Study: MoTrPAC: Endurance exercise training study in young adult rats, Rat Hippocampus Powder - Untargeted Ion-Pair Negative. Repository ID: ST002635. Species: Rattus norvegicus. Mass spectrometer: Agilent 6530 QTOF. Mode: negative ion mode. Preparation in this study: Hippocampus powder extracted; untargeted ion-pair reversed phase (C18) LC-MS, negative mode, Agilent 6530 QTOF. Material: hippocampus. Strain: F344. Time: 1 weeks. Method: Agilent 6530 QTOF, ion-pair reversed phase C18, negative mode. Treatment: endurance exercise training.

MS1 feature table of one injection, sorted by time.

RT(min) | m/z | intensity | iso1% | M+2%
9.87 | 1169.094 | 1.6e3 | 45 | -
9.87 | 696.144 | 1.4e3 | - | -
9.87 | 1043.061 | 1.1e3 | - | -
9.87 | 863.984 | 1.1e3 | - | -
9.88 | 523.990 | 3.2e3 | 25 | -
9.88 | 720.012 | 3.1e3 | - | -
9.88 | 951.143 | 1.3e3 | 42 | -
9.88 | 537.999 | 1.2e3 | - | -
9.88 | 716.935 | 1.2e3 | - | -
9.88 | 1165.956 | 1.2e3 | - | -
9.88 | 1134.009 | 9.9e2 | - | -
9.90 | 912.075 | 2.4e3 | 35 | -
9.90 | 1171.962 | 2.0e3 | - | -
9.90 | 1147.037 | 1.3e3 | - | -
9.90 | 1056.934 | 1.3e3 | - | -
9.90 | 999.229 | 1.1e3 | - | -
9.90 | 907.951 | 1.0e3 | - | -
9.90 | 972.998 | 1.0e3 | - | -
9.90 | 345.011 | 9.0e2 | - | -
9.92 | 772.038 | 2.3e3 | - | -
9.92 | 807.045 | 2.0e3 | 24 | -
9.92 | 869.051 | 1.7e3 | - | -
9.92 | 905.963 | 1.5e3 | - | -
9.92 | 681.070 | 1.5e3 | - | -
9.92 | 441.041 | 1.5e3 | - | -
9.92 | 685.006 | 1.4e3 | - | -
9.92 | 1161.926 | 1.0e3 | - | -
9.92 | 1158.924 | 9.6e2 | - | -
9.93 | 1143.967 | 2.2e3 | 36 | -
9.93 | 1070.973 | 1.9e3 | - | -
9.93 | 868.068 | 1.8e3 | - | -
9.93 | 1136.023 | 1.6e3 | - | -
9.93 | 368.998 | 1.5e3 | - | -
9.93 | 1021.087 | 1.2e3 | - | -
9.93 | 934.058 | 1.1e3 | - | -
9.93 | 594.063 | 9.2e2 | - | -
9.93 | 1169.020 | 8.9e2 | - | -
9.95 | 1088.002 | 3.3e3 | 37 | -
9.95 | 1158.005 | 3.0e3 | 30 | -
9.95 | 1120.029 | 2.2e3 | 43 | -
9.95 | 1022.950 | 2.0e3 | - | -
9.95 | 730.977 | 1.9e3 | - | -
9.95 | 803.977 | 1.6e3 | - | -
9.95 | 773.083 | 1.3e3 | - | -
9.95 | 893.897 | 1.2e3 | - | -
9.97 | 1175.036 | 3.2e3 | 30 | -
9.97 | 1142.010 | 2.4e3 | 52 | -
9.97 | 818.009 | 2.0e3 | - | -
9.97 | 831.964 | 1.8e3 | - | -
9.97 | 532.982 | 1.7e3 | - | -
9.97 | 682.957 | 1.3e3 | - | -
9.97 | 674.982 | 1.0e3 | - | -
9.97 | 891.896 | 8.9e2 | 88 | -
9.98 | 1197.020 | 2.6e3 | 35 | -
9.98 | 802.016 | 1.8e3 | 32 | -
9.98 | 697.183 | 1.2e3 | - | -
9.98 | 980.928 | 1.1e3 | - | -
9.98 | 690.984 | 1.1e3 | - | -
9.98 | 714.981 | 1.0e3 | - | -
10.00 | 769.990 | 2.6e3 | - | -
10.00 | 530.006 | 1.8e3 | 28 | -
10.00 | 673.970 | 1.2e3 | - | -
10.00 | 791.972 | 1.0e3 | - | -
10.00 | 891.015 | 9.4e2 | - | -
10.00 | 823.994 | 9.4e2 | - | -
10.02 | 405.029 | 1.8e3 | - | -
10.02 | 918.995 | 1.2e3 | 54 | -
10.03 | 662.013 | 2.8e3 | 16 | -
10.03 | 683.214 | 1.2e3 | 39 | -
10.03 | 677.978 | 9.4e2 | - | -
10.05 | 674.084 | 1.5e3 | - | -
10.07 | 662.156 | 2.6e3 | 38 | -
10.07 | 604.107 | 1.8e3 | 52 | -
10.08 | 493.107 | 1.1e3 | - | -
10.10 | 916.212 | 1.4e3 | - | -
10.10 | 617.959 | 1.0e3 | - | -
10.12 | 720.144 | 2.1e3 | - | -
10.13 | 130.945 | 8.6e2 | - | -
10.15 | 633.126 | 1.2e3 | - | -
10.18 | 1062.945 | 2.2e3 | 33 | -
10.20 | 722.949 | 4.0e3 | - | -
10.20 | 1040.961 | 2.9e3 | 36 | -
10.20 | 1084.924 | 2.0e3 | - | -
10.20 | 338.989 | 2.0e3 | - | -
10.20 | 744.930 | 2.0e3 | - | -
10.20 | 831.964 | 1.5e3 | - | -
10.20 | 766.106 | 1.3e3 | - | -
10.20 | 867.967 | 1.3e3 | - | -
10.20 | 1018.981 | 1.2e3 | 53 | -
10.20 | 744.126 | 1.1e3 | - | -
10.20 | 360.971 | 9.8e2 | - | -
10.20 | 572.201 | 9.6e2 | - | -
10.20 | 914.885 | 9.4e2 | - | -
10.21 | 404.132 | 2.4e3 | 28 | -
10.21 | 768.219 | 1.4e3 | - | -
10.21 | 829.907 | 1.0e3 | - | -
10.21 | 390.116 | 9.9e2 | - | -
10.21 | 912.201 | 9.3e2 | - | -
10.23 | 762.169 | 1.8e3 | 46 | -
10.23 | 124.984 | 1.4e3 | - | -
10.25 | 690.164 | 1.2e3 | - | -
10.25 | 784.150 | 1.1e3 | - | -
10.25 | 302.043 | 9.7e2 | - | -
10.26 | 422.089 | 2.8e3 | - | -
10.26 | 726.171 | 2.5e3 | 40 | 23
10.26 | 217.065 | 1.2e3 | - | -
10.26 | 387.023 | 9.4e2 | - | -
10.28 | 909.379 | 2.7e3 | 48 | -
10.28 | 689.158 | 1.4e3 | - | -
10.28 | 444.069 | 1.2e3 | - | -
10.28 | 748.153 | 1.0e3 | - | -
10.30 | 1071.217 | 2.1e3 | - | -
10.30 | 1093.197 | 1.5e3 | 49 | -
10.31 | 734.161 | 1.7e3 | 38 | -
10.31 | 803.172 | 9.7e2 | - | -
10.31 | 346.055 | 9.4e2 | - | -
10.33 | 785.161 | 1.7e3 | 44 | -
10.35 | 683.166 | 3.0e3 | - | -
10.35 | 732.165 | 1.3e3 | 55 | -
10.35 | 705.148 | 1.2e3 | - | -
10.36 | 572.217 | 2.0e3 | - | -
10.36 | 687.044 | 1.4e3 | - | -
10.36 | 712.113 | 1.3e3 | - | -
10.36 | 853.163 | 1.2e3 | 60 | -
10.36 | 774.075 | 1.2e3 | - | -
10.36 | 672.130 | 9.0e2 | - | -
10.38 | 941.213 | 3.7e3 | - | -
10.38 | 388.061 | 3.7e3 | - | -
10.38 | 593.159 | 3.2e3 | - | -
10.38 | 665.063 | 3.1e3 | - | -
10.38 | 752.093 | 2.8e3 | 35 | -
10.38 | 730.112 | 2.5e3 | 40 | -
10.38 | 963.194 | 2.3e3 | - | -
10.38 | 1043.158 | 2.1e3 | 48 | -
10.38 | 637.124 | 2.1e3 | - | -
10.38 | 717.084 | 1.8e3 | - | -
10.38 | 1097.164 | 1.6e3 | 38 | -
10.38 | 689.088 | 1.5e3 | - | -
10.38 | 1100.150 | 1.5e3 | - | -
10.38 | 1094.164 | 1.3e3 | - | -
10.38 | 771.095 | 1.1e3 | - | -
10.38 | 511.055 | 1.0e3 | - | -
10.38 | 1031.218 | 8.9e2 | - | -
10.40 | 1078.167 | 4.0e3 | 37 | -
10.40 | 650.147 | 3.8e3 | - | -
10.40 | 289.068 | 3.2e3 | - | -
10.40 | 991.135 | 2.9e3 | 22 | -
10.40 | 1056.185 | 2.9e3 | 57 | 19
10.40 | 1015.163 | 2.5e3 | - | -
10.40 | 727.131 | 2.4e3 | 25 | -
10.40 | 146.046 | 2.3e3 | - | -
10.40 | 643.079 | 2.0e3 | - | -
10.40 | 1188.441 | 2.0e3 | 53 | -
10.40 | 998.201 | 1.6e3 | - | -
10.40 | 976.220 | 1.5e3 | - | -
10.40 | 862.369 | 1.4e3 | - | -
10.40 | 407.068 | 1.3e3 | - | -
10.40 | 1037.156 | 1.2e3 | - | -
10.40 | 1180.115 | 1.1e3 | 60 | -
10.40 | 550.109 | 1.0e3 | - | -
10.40 | 798.341 | 1.0e3 | - | -
10.40 | 226.036 | 9.7e2 | - | -
10.40 | 495.018 | 9.5e2 | - | -
10.40 | 1053.200 | 9.3e2 | - | -
10.41 | 832.061 | 3.5e3 | 32 | -
10.41 | 667.106 | 3.4e3 | 38 | -
10.41 | 347.048 | 3.2e3 | - | -
10.41 | 410.043 | 3.0e3 | - | -
10.41 | 1075.185 | 2.9e3 | 31 | -
10.41 | 933.245 | 2.6e3 | 42 | -
10.41 | 949.214 | 2.5e3 | 42 | -
10.41 | 1174.129 | 2.3e3 | 37 | -
10.41 | 749.114 | 2.3e3 | 47 | -
10.41 | 96.010 | 2.2e3 | - | -
10.41 | 848.058 | 2.2e3 | - | -
10.41 | 1158.131 | 2.2e3 | - | -
10.41 | 128.036 | 1.8e3 | - | -
10.41 | 1166.459 | 1.6e3 | 60 | -
10.41 | 68.163 | 1.4e3 | - | -
10.41 | 1146.397 | 1.2e3 | - | -
10.41 | 1196.111 | 1.1e3 | - | -
10.41 | 854.041 | 1.1e3 | - | -
10.41 | 68.079 | 1.1e3 | - | -
10.41 | 1124.410 | 1.0e3 | - | -
10.41 | 768.086 | 1.0e3 | - | -
10.41 | 626.146 | 9.6e2 | - | -
10.41 | 68.329 | 9.6e2 | - | -
10.41 | 840.386 | 9.1e2 | - | -
10.41 | 95.350 | 8.5e2 | - | -
10.41 | 969.154 | 8.5e2 | - | -
10.43 | 812.152 | 2.0e3 | 44 | 25
10.43 | 68.246 | 1.5e3 | - | -
10.43 | 974.200 | 9.6e2 | - | -
10.43 | 429.050 | 8.7e2 | - | -
10.43 | 68.411 | 8.7e2 | - | -
10.45 | 823.152 | 2.7e3 | 22 | -
10.46 | 1013.178 | 1.3e3 | 61 | -
10.48 | 1136.194 | 2.7e3 | 53 | -
10.48 | 1158.172 | 2.3e3 | - | -
10.48 | 587.097 | 1.6e3 | - | -
10.48 | 1180.157 | 1.1e3 | - | -
10.50 | 832.101 | 3.3e3 | - | -
10.50 | 191.020 | 2.1e3 | - | -
10.50 | 671.208 | 1.4e3 | - | -
10.50 | 237.008 | 1.0e3 | - | -
10.51 | 695.282 | 2.0e3 | - | -
10.53 | 991.086 | 3.4e3 | 40 | -
10.53 | 830.191 | 2.5e3 | - | -
10.53 | 693.189 | 2.1e3 | 41 | -
10.53 | 1013.065 | 1.7e3 | - | -
10.53 | 892.120 | 1.7e3 | - | -
10.55 | 795.262 | 3.1e3 | 72 | -
10.55 | 569.028 | 2.9e3 | - | -
10.55 | 798.236 | 2.6e3 | - | -
10.55 | 854.119 | 2.4e3 | 36 | -
10.55 | 1081.380 | 2.1e3 | 62 | 25
10.55 | 937.147 | 1.8e3 | - | -
10.55 | 1007.047 | 1.3e3 | - | -
10.55 | 877.262 | 1.2e3 | - | -
10.55 | 1044.111 | 1.1e3 | - | -
10.55 | 896.126 | 1.1e3 | - | -
10.55 | 914.099 | 1.1e3 | - | -
10.56 | 654.003 | 1.9e3 | - | -
10.56 | 515.089 | 1.7e3 | 46 | -
10.56 | 874.155 | 1.6e3 | 46 | -
10.56 | 512.114 | 1.6e3 | - | -
10.56 | 591.143 | 1.5e3 | - | -
10.56 | 959.132 | 1.3e3 | - | -
10.56 | 883.212 | 9.2e2 | - | -
10.56 | 685.044 | 9.0e2 | - | -
10.56 | 898.102 | 8.7e2 | - | -
10.56 | 760.963 | 8.6e2 | - | -
10.58 | 509.142 | 3.2e3 | 25 | -
10.58 | 594.118 | 1.8e3 | - | -
10.58 | 972.237 | 1.2e3 | - | -
10.60 | 610.114 | 1.4e3 | - | -
10.60 | 506.025 | 1.3e3 | - | -
10.60 | 1064.083 | 8.6e2 | - | -
10.61 | 991.108 | 9.7e2 | - | -
10.63 | 622.991 | 2.8e3 | 37 | -
10.63 | 521.984 | 2.2e3 | - | -
10.63 | 707.969 | 1.7e3 | - | -
10.63 | 686.036 | 1.3e3 | - | -
10.63 | 792.947 | 1.2e3 | - | -
10.63 | 543.965 | 8.8e2 | - | -
10.65 | 708.123 | 1.9e3 | 44 | -
10.65 | 876.068 | 1.2e3 | - | -
10.66 | 665.155 | 3.2e3 | 22 | 19
10.66 | 854.082 | 2.4e3 | 30 | -
10.66 | 316.922 | 8.8e2 | - | -
10.68 | 832.100 | 3.3e3 | 41 | -
10.68 | 850.110 | 1.1e3 | - | -
10.70 | 1057.153 | 2.0e3 | 44 | 30
10.70 | 976.086 | 1.9e3 | 24 | -
10.70 | 864.127 | 1.3e3 | - | -
10.70 | 533.174 | 1.1e3 | - | -
10.70 | 1146.041 | 8.9e2 | - | -
10.71 | 891.108 | 2.6e3 | - | -
10.71 | 828.114 | 2.2e3 | 40 | -
10.71 | 771.072 | 1.3e3 | - | -
10.71 | 869.128 | 1.2e3 | 63 | -
10.71 | 482.961 | 1.2e3 | - | -
10.71 | 957.970 | 9.3e2 | - | -
10.71 | 910.114 | 9.1e2 | - | -
10.71 | 1142.137 | 8.6e2 | - | -
10.73 | 1035.174 | 3.5e3 | 38 | 26
10.76 | 1096.577 | 9.5e2 | 78 | -
10.78 | 621.038 | 1.5e3 | - | -
10.78 | 191.021 | 1.5e3 | - | -
10.80 | 638.031 | 2.6e3 | 22 | -
10.80 | 427.022 | 1.1e3 | - | -
10.80 | 1149.181 | 1.0e3 | - | -
10.81 | 707.079 | 3.1e3 | 24 | -
10.81 | 302.052 | 2.6e3 | - | -
10.81 | 1028.147 | 2.2e3 | 50 | -
10.81 | 1006.164 | 1.9e3 | 35 | -
10.81 | 1050.127 | 1.6e3 | 28 | -
10.81 | 729.060 | 1.4e3 | - | -
10.81 | 751.043 | 1.1e3 | - | -
10.81 | 936.966 | 8.6e2 | - | -
10.83 | 1192.091 | 2.8e3 | 34 | -
10.83 | 419.988 | 1.2e3 | - | -
10.83 | 432.128 | 1.1e3 | - | -
10.83 | 882.976 | 9.4e2 | - | -
10.85 | 893.003 | 3.8e3 | 23 | 16
10.85 | 914.985 | 1.8e3 | - | -
10.85 | 755.076 | 1.7e3 | 47 | -
10.85 | 342.045 | 1.4e3 | - | -
10.85 | 865.033 | 9.0e2 | - | -
10.86 | 1012.983 | 3.7e3 | 31 | -
10.86 | 739.203 | 1.3e3 | - | -
10.86 | 827.058 | 9.4e2 | - | -
10.88 | 744.084 | 3.8e3 | 29 | -
10.88 | 1034.966 | 3.6e3 | 34 | -
10.88 | 1056.948 | 2.4e3 | 46 | -
10.88 | 612.947 | 2.0e3 | 25 | -
10.88 | 1078.933 | 1.6e3 | - | -
10.88 | 587.979 | 1.2e3 | - | -
10.88 | 1100.912 | 8.9e2 | - | -
10.90 | 804.885 | 9.1e2 | - | -
10.91 | 719.909 | 1.7e3 | - | -
10.91 | 549.952 | 1.4e3 | - | -
10.91 | 634.930 | 1.4e3 | - | -
10.91 | 733.147 | 1.2e3 | 48 | -
10.91 | 766.067 | 1.0e3 | 66 | -
10.91 | 130.947 | 1.0e3 | - | -
10.93 | 889.863 | 8.8e2 | - | -
10.95 | 768.181 | 2.3e3 | 27 | -
10.96 | 674.027 | 1.9e3 | - | -
10.96 | 790.164 | 8.9e2 | - | -
10.96 | 812.146 | 8.5e2 | - | -
11.13 | 683.130 | 1.4e3 | 57 | -
11.18 | 1033.986 | 1.3e3 | - | -
11.20 | 327.197 | 2.3e3 | - | -
11.20 | 178.978 | 2.2e3 | - | -
11.20 | 459.194 | 1.2e3 | - | -
11.20 | 116.929 | 1.1e3 | - | -
11.21 | 132.924 | 2.7e3 | - | -
11.21 | 100.934 | 2.0e3 | - | -
11.21 | 443.183 | 1.8e3 | - | -
11.21 | 194.989 | 1.8e3 | - | -
11.21 | 84.991 | 1.6e3 | - | -
11.21 | 130.993 | 1.2e3 | - | -
11.21 | 241.011 | 1.2e3 | - | -
11.21 | 395.149 | 1.1e3 | - | -
11.21 | 328.198 | 1.0e3 | - | -
11.23 | 1146.068 | 4.0e3 | 38 | -
11.23 | 1168.050 | 1.0e3 | - | -
11.23 | 1122.089 | 8.9e2 | - | -
11.23 | 162.983 | 8.8e2 | - | -
11.25 | 377.191 | 1.6e3 | - | -
11.26 | 1115.641 | 9.9e2 | - | -
11.26 | 1097.632 | 9.5e2 | - | -
11.26 | 1140.125 | 9.1e2 | - | -
11.28 | 1127.097 | 2.5e3 | - | -
11.28 | 1082.167 | 2.3e3 | 109 | -
11.28 | 1093.660 | 2.0e3 | - | -
11.28 | 226.995 | 1.6e3 | - | -
11.28 | 955.971 | 1.5e3 | - | -
11.28 | 535.084 | 1.4e3 | - | -
11.28 | 1104.150 | 1.4e3 | 97 | -
11.28 | 1108.621 | 1.1e3 | 155 | -
11.30 | 112.986 | 2.3e3 | - | -
11.31 | 1129.093 | 1.5e3 | 43 | 103
11.33 | 1161.104 | 1.9e3 | - | -
11.33 | 1128.096 | 1.1e3 | - | -
11.33 | 1153.088 | 9.6e2 | - | -
11.35 | 999.317 | 9.7e2 | 72 | -
11.35 | 940.621 | 9.6e2 | - | -
11.36 | 951.614 | 1.0e3 | - | -
11.38 | 1149.980 | 3.4e3 | 27 | -
11.38 | 982.022 | 2.1e3 | - | -
11.40 | 161.914 | 8.7e2 | - | -
11.41 | 115.921 | 2.1e3 | - | -
11.48 | 808.118 | 3.0e3 | 34 | -
11.48 | 830.099 | 1.2e3 | - | -
11.51 | 399.324 | 2.1e3 | - | -
11.53 | 910.148 | 1.1e3 | - | -
11.55 | 372.214 | 2.8e3 | - | -
11.55 | 59.015 | 2.4e3 | - | -
11.55 | 339.302 | 1.1e3 | - | -
11.56 | 366.265 | 3.0e3 | 20 | -
11.56 | 402.297 | 1.5e3 | - | -
11.60 | 612.247 | 1.6e3 | 35 | -
11.63 | 131.945 | 1.3e3 | - | -
11.66 | 212.979 | 3.6e3 | - | -
11.66 | 477.184 | 2.4e3 | - | -
11.66 | 168.990 | 2.0e3 | - | -
11.66 | 377.190 | 9.3e2 | - | -
11.68 | 112.986 | 1.3e3 | - | -
11.68 | 387.025 | 1.1e3 | - | -
11.79 | 571.854 | 1.5e3 | - | -
11.81 | 357.313 | 1.2e3 | - | -
11.83 | 259.001 | 1.3e3 | - | -
11.83 | 485.335 | 1.1e3 | 36 | -
11.86 | 161.914 | 1.0e3 | - | -
11.89 | 339.302 | 3.6e3 | 26 | -
11.89 | 59.015 | 3.4e3 | - | -
11.89 | 826.786 | 1.8e3 | - | -
11.91 | 401.899 | 1.9e3 | - | -
11.91 | 808.598 | 9.1e2 | - | -
11.91 | 472.003 | 9.1e2 | - | -
11.93 | 244.987 | 2.2e3 | - | -
11.94 | 1081.719 | 1.6e3 | - | -
11.96 | 316.921 | 1.7e3 | - | -
11.98 | 911.764 | 1.8e3 | - | -
11.98 | 180.990 | 1.8e3 | - | -
11.98 | 343.260 | 1.2e3 | - | -
12.03 | 656.832 | 1.7e3 | - | -
12.09 | 432.272 | 2.0e3 | 35 | -
12.09 | 1166.696 | 1.4e3 | - | -
12.13 | 1163.322 | 2.0e3 | 58 | 20
12.13 | 996.742 | 1.6e3 | - | -
12.14 | 741.809 | 1.9e3 | - | -
12.14 | 486.876 | 1.6e3 | - | -
12.16 | 1141.342 | 2.5e3 | 68 | 29
12.19 | 472.004 | 1.2e3 | - | -
12.19 | 389.241 | 9.3e2 | - | -
12.19 | 513.992 | 8.9e2 | - | -
12.19 | 593.021 | 8.7e2 | - | -
